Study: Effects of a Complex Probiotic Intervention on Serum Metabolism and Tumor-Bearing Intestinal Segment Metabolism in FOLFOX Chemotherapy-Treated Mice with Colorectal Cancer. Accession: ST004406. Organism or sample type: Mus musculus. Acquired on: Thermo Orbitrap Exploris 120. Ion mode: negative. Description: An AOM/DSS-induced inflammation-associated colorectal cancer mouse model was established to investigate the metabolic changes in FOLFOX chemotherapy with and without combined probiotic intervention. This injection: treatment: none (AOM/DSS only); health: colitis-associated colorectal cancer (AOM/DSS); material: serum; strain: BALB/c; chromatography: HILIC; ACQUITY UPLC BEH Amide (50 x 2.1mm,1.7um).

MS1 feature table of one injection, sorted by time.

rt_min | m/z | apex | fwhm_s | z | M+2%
2.77 | 217.047 | 4.4e5 | 5 | - | -
2.77 | 277.072 | 2.9e5 | 3 | - | -
2.77 | 340.019 | 2.3e5 | 4 | - | -
2.77 | 259.012 | 1.7e5 | 5 | - | -
2.77 | 235.972 | 1.4e5 | 35 | - | -
2.77 | 219.044 | 1.1e5 | 5 | - | -
2.77 | 278.980 | 9.3e4 | 3 | - | -
2.77 | 572.125 | 8.5e4 | 3 | - | -
2.77 | 276.076 | 7.5e4 | 3 | - | -
2.77 | 239.989 | 6.0e4 | 3 | - | -
2.77 | 255.249 | 5.5e4 | 39 | - | -
2.77 | 279.929 | 3.8e4 | 4 | - | -
2.78 | 235.081 | 9.8e5 | 3 | 1 | -
2.78 | 103.035 | 6.9e5 | 7 | - | -
2.78 | 229.118 | 4.6e5 | 3 | - | -
2.78 | 188.082 | 3.5e5 | 5 | - | -
2.78 | 328.121 | 2.4e5 | 3 | - | -
2.78 | 142.050 | 2.1e5 | 4 | - | -
2.78 | 296.097 | 1.8e5 | 3 | - | -
2.78 | 264.034 | 1.8e5 | 4 | - | -
2.78 | 144.066 | 1.1e5 | 4 | - | -
2.78 | 422.023 | 1.1e5 | 4 | - | -
2.78 | 259.129 | 8.4e4 | 3 | - | -
2.78 | 133.050 | 7.3e4 | 7 | - | -
2.78 | 437.996 | 5.9e4 | 2 | - | -
2.78 | 368.018 | 4.5e4 | 4 | - | -
2.79 | 130.050 | 4.6e5 | 3 | - | -
2.79 | 183.028 | 4.1e5 | 5 | - | -
2.79 | 179.021 | 3.4e5 | 4 | - | -
2.79 | 283.028 | 2.8e5 | 7 | - | -
2.79 | 123.901 | 2.8e5 | 9 | - | -
2.79 | 415.144 | 2.1e5 | 3 | - | -
2.79 | 463.091 | 2.1e5 | 6 | - | -
2.79 | 202.025 | 1.2e5 | 16 | - | -
2.79 | 335.133 | 1.2e5 | 5 | - | -
2.79 | 293.048 | 7.7e4 | 9 | - | -
2.79 | 114.019 | 7.5e4 | 5 | - | -
2.79 | 246.073 | 7.0e4 | 5 | - | -
2.79 | 286.016 | 6.7e4 | 3 | - | -
2.79 | 374.990 | 6.7e4 | 5 | - | -
2.79 | 313.076 | 6.3e4 | 3 | - | -
2.79 | 339.091 | 6.0e4 | 4 | - | -
2.80 | 310.149 | 1.3e6 | 4 | 1 | -
2.80 | 95.013 | 1.2e6 | 3 | - | -
2.80 | 193.034 | 6.6e5 | 10 | 1 | -
2.80 | 278.087 | 5.9e5 | 6 | 1 | -
2.80 | 96.020 | 5.0e5 | 5 | - | -
2.80 | 243.097 | 4.8e5 | 3 | - | -
2.80 | 283.097 | 4.7e5 | 4 | - | -
2.80 | 179.045 | 4.0e5 | 3 | - | -
2.80 | 105.037 | 3.5e5 | 11 | - | -
2.80 | 169.061 | 3.1e5 | 6 | - | -
2.80 | 310.113 | 2.6e5 | 3 | - | -
2.80 | 255.071 | 2.2e5 | 5 | - | -
2.80 | 130.998 | 2.1e5 | 5 | - | -
2.80 | 313.168 | 1.7e5 | 4 | - | -
2.80 | 115.003 | 1.6e5 | 13 | - | -
2.80 | 88.040 | 1.6e5 | 16 | - | -
2.80 | 127.025 | 1.4e5 | 3 | - | -
2.80 | 208.027 | 1.3e5 | 8 | - | -
2.80 | 222.061 | 1.2e5 | 5 | - | -
2.80 | 349.123 | 1.2e5 | 7 | - | -
2.80 | 229.143 | 1.2e5 | 3 | - | -
2.80 | 321.079 | 1.2e5 | 5 | - | -
2.80 | 232.064 | 1.1e5 | 5 | - | -
2.80 | 102.019 | 1.0e5 | 7 | - | -
2.80 | 112.040 | 1.0e5 | 25 | - | -
2.80 | 159.040 | 1.0e5 | 11 | - | -
2.80 | 282.100 | 9.4e4 | 7 | - | -
2.80 | 186.076 | 9.3e4 | 5 | - | -
2.80 | 112.015 | 9.2e4 | 5 | - | -
2.80 | 251.094 | 9.1e4 | 11 | - | -
2.80 | 145.038 | 8.0e4 | 3 | - | -
2.80 | 191.055 | 7.5e4 | 4 | - | -
2.80 | 151.006 | 6.4e4 | 4 | - | -
2.80 | 613.297 | 6.1e4 | 5 | - | -
2.80 | 297.279 | 6.1e4 | 22 | - | -
2.80 | 240.097 | 5.7e4 | 3 | - | -
2.82 | 546.170 | 1.7e6 | 5 | - | -
2.82 | 87.008 | 1.7e6 | 4 | - | -
2.82 | 181.071 | 1.1e6 | 6 | - | -
2.82 | 267.082 | 7.9e5 | 4 | 1 | -
2.82 | 87.020 | 6.3e5 | 5 | - | -
2.82 | 82.029 | 6.0e5 | 4 | - | -
2.82 | 367.134 | 4.3e5 | 6 | - | -
2.82 | 117.019 | 3.9e5 | 11 | - | -
2.82 | 325.160 | 3.8e5 | 3 | - | -
2.82 | 383.144 | 3.6e5 | 4 | - | -
2.82 | 281.086 | 3.5e5 | 9 | - | -
2.82 | 473.238 | 3.4e5 | 5 | 1 | -
2.82 | 179.064 | 3.3e5 | 11 | - | -
2.82 | 253.055 | 3.2e5 | 5 | - | -
2.82 | 225.060 | 3.1e5 | 10 | - | -
2.82 | 307.083 | 3.1e5 | 5 | - | -
2.82 | 285.070 | 2.8e5 | 3 | - | -
2.82 | 285.100 | 2.6e5 | 9 | - | -
2.82 | 129.019 | 2.3e5 | 11 | - | -
2.82 | 223.019 | 2.1e5 | 5 | - | -
2.82 | 367.128 | 2.0e5 | 13 | - | -
2.82 | 367.143 | 1.9e5 | 11 | - | -
2.82 | 179.069 | 1.9e5 | 11 | - | -
2.82 | 292.084 | 1.8e5 | 3 | - | -
2.82 | 94.980 | 1.8e5 | 11 | - | -
2.82 | 156.052 | 1.6e5 | 4 | - | -
2.82 | 461.310 | 1.6e5 | 3 | - | -
2.82 | 385.114 | 1.6e5 | 5 | - | -
2.82 | 142.020 | 1.5e5 | 37 | - | -
2.82 | 516.196 | 1.5e5 | 3 | - | -
2.82 | 243.048 | 1.4e5 | 6 | - | -
2.82 | 362.094 | 1.4e5 | 5 | - | -
2.82 | 200.092 | 1.4e5 | 5 | - | -
2.82 | 366.137 | 1.4e5 | 7 | - | -
2.82 | 220.995 | 1.3e5 | 16 | - | -
2.82 | 449.106 | 1.3e5 | 4 | - | -
2.82 | 463.326 | 1.1e5 | 5 | - | -
2.82 | 153.016 | 1.1e5 | 5 | - | -
2.82 | 179.038 | 9.6e4 | 10 | - | -
2.82 | 297.081 | 9.3e4 | 4 | - | -
2.82 | 196.061 | 9.3e4 | 3 | - | -
2.82 | 261.045 | 9.3e4 | 5 | - | -
2.82 | 243.134 | 9.1e4 | 3 | - | -
2.82 | 154.061 | 9.0e4 | 4 | - | -
2.82 | 161.008 | 8.7e4 | 5 | - | -
2.82 | 335.108 | 8.5e4 | 6 | - | -
2.82 | 314.979 | 8.2e4 | 4 | - | -
2.82 | 218.092 | 8.1e4 | 4 | - | -
2.82 | 163.060 | 7.8e4 | 6 | - | -
2.82 | 305.009 | 7.6e4 | 4 | - | -
2.82 | 126.904 | 6.6e4 | 7 | - | -
2.82 | 320.996 | 5.9e4 | 5 | - | -
2.82 | 311.167 | 5.8e4 | 9 | - | -
2.82 | 308.097 | 5.8e4 | 3 | - | -
2.82 | 277.031 | 5.4e4 | 5 | - | -
2.82 | 383.993 | 5.4e4 | 5 | - | -
2.82 | 462.095 | 5.3e4 | 3 | - | -
2.82 | 201.037 | 5.2e4 | 3 | - | -
2.83 | 324.092 | 9.4e5 | 11 | - | -
2.83 | 129.030 | 5.6e5 | 5 | - | -
2.83 | 309.092 | 5.6e5 | 5 | 1 | -
2.83 | 299.005 | 3.9e5 | 5 | 1 | -
2.83 | 268.066 | 3.8e5 | 4 | - | -
2.83 | 199.071 | 2.8e5 | 11 | - | -
2.83 | 401.074 | 2.8e5 | 4 | - | -
2.83 | 99.008 | 2.6e5 | 5 | - | -
2.83 | 254.015 | 2.4e5 | 3 | - | -
2.83 | 283.066 | 2.1e5 | 12 | - | -
2.83 | 72.993 | 2.1e5 | 5 | - | -
2.83 | 311.060 | 1.8e5 | 5 | - | -
2.83 | 537.171 | 1.8e5 | 3 | - | -
2.83 | 236.104 | 1.6e5 | 5 | - | -
2.83 | 282.082 | 1.4e5 | 5 | - | -
2.83 | 86.024 | 1.3e5 | 5 | - | -
2.83 | 299.097 | 1.3e5 | 5 | - | -
2.83 | 229.002 | 1.2e5 | 4 | - | -
2.83 | 267.232 | 1.2e5 | 37 | - | -
2.83 | 337.053 | 1.1e5 | 5 | - | -
2.83 | 210.016 | 1.1e5 | 11 | - | -
2.83 | 113.029 | 1.1e5 | 3 | - | -
2.83 | 162.022 | 1.1e5 | 5 | - | -
2.83 | 352.124 | 1.0e5 | 10 | - | -
2.83 | 422.113 | 9.6e4 | 10 | - | -
2.83 | 261.058 | 8.7e4 | 5 | - | -
2.83 | 265.068 | 8.5e4 | 4 | - | -
2.83 | 91.776 | 8.5e4 | 8 | - | -
2.83 | 306.086 | 8.1e4 | 5 | - | -
2.83 | 325.182 | 8.1e4 | 3 | - | -
2.83 | 285.083 | 7.8e4 | 4 | - | -
2.83 | 163.006 | 7.4e4 | 5 | - | -
2.83 | 336.959 | 7.2e4 | 3 | - | -
2.83 | 264.071 | 7.1e4 | 4 | - | -
2.83 | 320.985 | 7.0e4 | 4 | - | -
2.83 | 238.992 | 6.7e4 | 5 | - | -
2.83 | 247.062 | 6.5e4 | 4 | - | -
2.83 | 119.029 | 5.9e4 | 4 | - | -
2.84 | 550.313 | 3.9e5 | 2 | - | -
2.84 | 191.019 | 3.4e5 | 13 | - | -
2.84 | 230.046 | 2.9e5 | 3 | - | -
2.84 | 357.107 | 2.8e5 | 3 | - | -
2.84 | 219.076 | 2.1e5 | 4 | - | -
2.84 | 150.039 | 1.9e5 | 3 | - | -
2.84 | 147.029 | 1.7e5 | 11 | - | -
2.84 | 381.007 | 1.7e5 | 5 | - | -
2.84 | 82.954 | 1.4e5 | 14 | - | -
2.84 | 314.063 | 1.3e5 | 6 | - | -
2.84 | 452.081 | 1.3e5 | 6 | - | -
2.84 | 278.069 | 1.1e5 | 3 | - | -
2.84 | 122.975 | 1.1e5 | 13 | - | -
2.84 | 160.061 | 1.1e5 | 6 | - | -
2.84 | 221.153 | 1.0e5 | 5 | - | -
2.84 | 249.024 | 1.0e5 | 4 | - | -
2.84 | 100.040 | 9.0e4 | 11 | - | -
2.84 | 438.160 | 8.6e4 | 3 | - | -
2.84 | 550.175 | 7.1e4 | 4 | - | -
2.84 | 158.988 | 6.4e4 | 7 | - | -
2.84 | 311.294 | 6.2e4 | 7 | - | -
2.84 | 258.981 | 6.1e4 | 4 | - | -
2.84 | 298.993 | 5.3e4 | 4 | - | -
2.85 | 85.029 | 1.6e6 | 6 | - | -
2.85 | 211.000 | 1.6e6 | 3 | - | -
2.85 | 201.024 | 9.3e5 | 34 | - | -
